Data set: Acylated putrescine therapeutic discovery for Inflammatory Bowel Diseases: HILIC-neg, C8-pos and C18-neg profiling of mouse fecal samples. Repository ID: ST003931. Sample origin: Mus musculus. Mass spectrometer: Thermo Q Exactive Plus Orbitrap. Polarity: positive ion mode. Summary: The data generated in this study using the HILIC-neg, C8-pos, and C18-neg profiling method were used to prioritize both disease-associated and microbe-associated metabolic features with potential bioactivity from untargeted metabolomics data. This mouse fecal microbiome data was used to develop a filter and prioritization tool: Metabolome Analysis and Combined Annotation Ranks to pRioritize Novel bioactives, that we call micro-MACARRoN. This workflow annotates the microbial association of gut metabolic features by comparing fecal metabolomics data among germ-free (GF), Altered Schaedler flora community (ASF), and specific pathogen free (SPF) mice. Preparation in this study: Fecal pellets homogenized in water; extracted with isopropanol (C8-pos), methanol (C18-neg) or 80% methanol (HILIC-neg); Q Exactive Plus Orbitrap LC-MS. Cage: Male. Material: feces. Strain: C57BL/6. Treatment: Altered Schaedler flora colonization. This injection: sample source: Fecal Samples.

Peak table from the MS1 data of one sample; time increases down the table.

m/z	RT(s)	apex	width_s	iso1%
383.331	422	5.7e5	6	32
688.505	422	3.7e5	7	-
973.804	422	3.4e5	3	65
861.638	422	3.2e5	9	-
692.468	422	2.1e5	5	53
480.389	422	5.2e5	5	-
581.106	422	2.9e5	8	-
404.410	422	5.5e5	4	27
609.435	422	2.4e5	4	-
767.710	422	2.2e5	3	60
673.830	423	4.0e5	8	-
411.323	423	3.4e5	5	-
604.778	423	2.1e5	3	-
839.626	423	7.0e5	9	53
371.400	423	6.1e5	4	-
566.430	423	4.8e5	9	-
732.684	423	2.9e5	4	58
601.187	423	2.6e5	6	48
590.431	423	2.1e5	5	-
469.365	423	5.3e5	5	34
939.596	423	4.8e5	4	-
362.339	424	1.2e6	4	26
934.641	424	6.5e5	4	65
464.410	424	6.2e5	4	35
673.161	424	5.4e5	9	112
447.383	424	3.5e5	3	35
579.173	424	3.0e5	8	-
505.404	424	2.9e5	4	51
575.422	424	2.3e5	5	44
955.570	424	2.0e5	3	64
565.762	424	8.6e5	10	25
840.127	424	7.0e5	10	53
658.486	424	6.4e5	9	32
659.154	424	4.1e5	7	-
766.554	424	2.6e5	7	-
553.440	424	2.1e5	3	-
590.180	424	2.7e5	7	57
940.599	424	2.8e5	4	38
589.930	424	2.1e5	6	-
566.096	425	7.7e5	10	-
658.820	425	6.5e5	9	-
579.425	425	2.8e5	7	-
594.449	425	2.5e5	5	-
780.561	425	2.2e5	6	110
697.502	425	2.1e5	5	-
765.885	425	3.0e5	7	118
578.923	426	2.5e5	6	-
668.151	426	2.4e5	7	-
629.135	426	7.5e5	9	97
643.810	426	6.6e5	8	114
751.879	426	3.5e5	7	-
409.346	426	3.2e5	5	31
498.346	427	3.2e5	10	33
568.167	427	2.9e5	7	-
252.045	427	2.1e5	34	-
567.916	427	2.6e5	7	-
934.686	427	2.3e5	7	63
653.141	427	2.3e5	9	-
522.392	427	2.2e5	4	40
737.203	428	3.3e5	8	-
751.210	428	3.3e5	8	139
557.160	428	3.1e5	7	-
503.301	428	2.1e5	9	-
935.187	428	2.1e5	9	-
467.386	428	5.1e5	4	41
629.804	428	4.9e5	8	-
736.869	428	4.8e5	7	-
648.717	428	2.2e5	3	-
722.862	428	2.2e5	6	-
437.339	428	2.0e5	3	-
399.383	429	9.6e5	5	28
637.710	429	2.3e5	7	42
397.415	429	4.4e5	4	32
430.425	429	2.5e5	5	33
722.193	429	6.3e5	7	-
615.128	429	4.7e5	8	-
736.535	429	3.7e5	7	-
546.154	429	2.6e5	7	-
912.673	429	2.9e5	7	96
653.477	429	2.8e5	8	-
556.910	429	2.7e5	7	78
614.460	430	6.7e5	8	-
722.528	430	3.7e5	7	-
626.453	430	2.3e5	4	-
638.466	430	3.1e5	6	-
721.859	431	5.5e5	7	-
890.659	431	3.5e5	9	105
545.903	431	2.6e5	5	78
535.398	431	2.2e5	4	-
814.584	431	2.0e5	6	-
707.184	431	5.4e5	7	113
453.370	431	4.1e5	14	35
626.704	431	2.5e5	6	-
626.955	431	2.1e5	6	-
614.794	431	7.5e5	8	-
708.186	431	2.3e5	5	-
534.896	431	2.0e5	7	-
407.328	432	4.0e5	4	32
535.147	432	2.8e5	5	-
615.948	432	2.6e5	6	-
615.442	432	2.1e5	7	37
585.109	432	1.1e6	10	24
692.843	432	7.4e5	7	67
599.784	432	6.8e5	9	103
585.778	432	6.7e5	8	-
552.428	432	4.2e5	5	17
453.334	432	3.4e5	4	35
397.367	432	3.3e5	4	-
891.662	432	2.3e5	7	-
446.420	432	3.0e5	3	31
604.941	432	2.6e5	6	-
800.243	432	2.6e5	6	-
650.443	432	2.0e5	4	43
615.697	433	3.2e5	7	-
692.508	433	6.7e5	7	-
585.444	433	1.2e6	10	-
677.833	433	7.3e5	9	110
524.141	433	2.5e5	6	-
870.151	433	2.2e5	7	-
799.908	433	2.3e5	6	-
678.836	433	2.3e5	8	-
397.347	434	7.7e5	4	32
868.646	434	7.3e5	9	103
569.416	434	3.6e5	3	56
785.567	434	3.3e5	7	-
397.382	434	2.5e5	4	34
561.415	434	2.3e5	5	41
593.684	434	4.2e5	6	38
571.922	435	2.6e5	8	-
678.502	435	5.2e5	8	-
604.691	435	3.0e5	8	-
593.434	435	2.9e5	6	-
664.161	435	2.4e5	8	-
785.233	435	2.4e5	9	-
770.557	435	3.4e5	7	121
785.902	435	2.6e5	6	-
478.426	436	7.3e5	4	32
593.935	436	3.0e5	6	-
582.928	436	2.7e5	7	-
649.485	436	2.7e5	9	-
599.446	436	8.7e5	8	-
663.158	436	8.2e5	9	100
653.454	436	4.1e5	8	46
582.677	436	3.8e5	7	-
485.339	436	2.0e5	3	34
682.448	436	3.9e5	4	45
571.671	436	3.7e5	7	-
756.216	436	5.2e5	7	19
964.208	436	2.4e5	8	-
379.355	437	5.5e5	4	25
663.826	437	5.8e5	9	-
571.420	437	3.5e5	6	-
648.483	437	8.8e5	8	109
447.347	437	9.8e5	5	32
755.882	437	4.0e5	7	57
582.426	437	3.1e5	6	-
963.706	437	2.1e5	9	-
469.330	438	5.0e5	5	-
756.551	439	3.6e5	7	-
941.694	439	2.6e5	9	108
640.964	439	2.1e5	6	-
652.221	439	2.1e5	5	-
727.200	439	5.6e5	7	-
741.207	439	5.2e5	8	116
560.664	439	3.5e5	7	-
641.214	439	3.2e5	6	-
629.957	439	3.1e5	6	-
560.414	439	2.9e5	7	88
633.807	439	8.8e5	9	108
409.347	439	7.8e5	4	31
658.148	439	2.8e5	5	-
672.489	439	2.4e5	8	86
727.534	439	2.3e5	7	-
620.135	439	2.3e5	9	-
834.265	440	2.2e5	7	-
549.658	440	3.9e5	7	42
646.427	440	2.3e5	4	52
726.866	440	7.0e5	7	16
641.465	440	2.2e5	6	-
442.405	440	4.9e5	4	-
619.132	441	9.2e5	9	96
712.190	441	8.1e5	8	69
549.408	441	3.8e5	7	63
538.651	441	3.7e5	7	-
919.680	441	3.5e5	7	60
726.531	441	6.1e5	7	-
630.208	441	3.0e5	8	-
630.458	441	2.3e5	7	-
402.349	441	2.4e5	4	29
898.169	441	7.7e5	9	-
920.182	441	3.8e5	8	-
711.856	442	7.1e5	8	-
538.401	442	3.0e5	7	-
805.249	442	2.3e5	8	-
607.944	442	3.1e5	9	73
619.201	443	2.9e5	9	-
697.515	443	9.4e5	9	14
897.668	443	7.4e5	9	54
650.359	443	5.4e5	4	73
527.394	443	2.6e5	8	-
